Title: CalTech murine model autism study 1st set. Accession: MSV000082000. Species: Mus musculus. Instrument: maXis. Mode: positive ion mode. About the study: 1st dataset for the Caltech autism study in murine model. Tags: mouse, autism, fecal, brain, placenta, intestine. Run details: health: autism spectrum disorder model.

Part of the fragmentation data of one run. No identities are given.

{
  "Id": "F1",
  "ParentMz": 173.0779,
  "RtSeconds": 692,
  "mz_array": [130.059,173.079],
  "intensity_array": [216,999]
}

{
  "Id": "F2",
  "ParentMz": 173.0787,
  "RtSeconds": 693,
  "mz_array": [130.060,155.142,173.077],
  "intensity_array": [267,46,999]
}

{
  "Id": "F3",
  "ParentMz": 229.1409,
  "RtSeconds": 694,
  "mz_array": [101.070,119.976,132.070,156.985,157.065,164.965,189.119,190.088,211.123,229.141],
  "intensity_array": [90,177,71,58,74,74,58,132,106,999]
}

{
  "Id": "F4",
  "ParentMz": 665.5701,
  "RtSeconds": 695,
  "mz_array": [137.011,171.015,391.304,523.471,643.595,644.607,663.415,663.478,663.525,665.570],
  "intensity_array": [28,42,38,22,138,30,30,44,59,999]
}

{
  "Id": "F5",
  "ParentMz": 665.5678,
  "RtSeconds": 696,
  "mz_array": [121.016,137.009,153.004,171.015,391.303,392.302,643.585,644.598,663.481,665.566],
  "intensity_array": [111,137,80,175,345,117,374,157,124,999]
}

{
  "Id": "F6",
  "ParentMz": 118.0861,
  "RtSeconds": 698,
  "mz_array": [116.967,117.106,117.137,117.961,118.087],
  "intensity_array": [115,56,72,145,999]
}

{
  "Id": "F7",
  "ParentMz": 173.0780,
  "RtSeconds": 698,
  "mz_array": [113.094,130.060,146.097,157.156,173.076],
  "intensity_array": [54,269,102,102,999]
}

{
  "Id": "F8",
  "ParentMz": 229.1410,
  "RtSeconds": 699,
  "mz_array": [108.046,145.954,150.961,155.972,181.974,187.118,188.132,189.117,211.123,229.141],
  "intensity_array": [81,67,78,85,131,57,71,81,96,999]
}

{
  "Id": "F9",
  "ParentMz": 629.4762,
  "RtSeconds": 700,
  "mz_array": [317.208,355.071,371.111,373.094,373.235,374.253,626.392,627.460,627.520,629.476],
  "intensity_array": [51,42,94,29,25,27,28,45,25,999]
}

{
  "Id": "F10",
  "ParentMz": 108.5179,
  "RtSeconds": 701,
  "mz_array": [98.009],
  "intensity_array": [999]
}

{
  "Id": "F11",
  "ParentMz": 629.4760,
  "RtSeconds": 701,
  "mz_array": [173.016,262.839,281.052,297.068,317.206,371.105,373.235,374.234,627.507,629.476],
  "intensity_array": [29,21,22,23,85,41,24,28,42,999]
}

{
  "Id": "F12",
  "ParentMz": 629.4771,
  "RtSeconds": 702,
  "mz_array": [223.028,247.182,299.059,313.279,317.207,371.102,373.236,374.236,627.900,629.479],
  "intensity_array": [23,26,30,31,95,27,52,29,23,999]
}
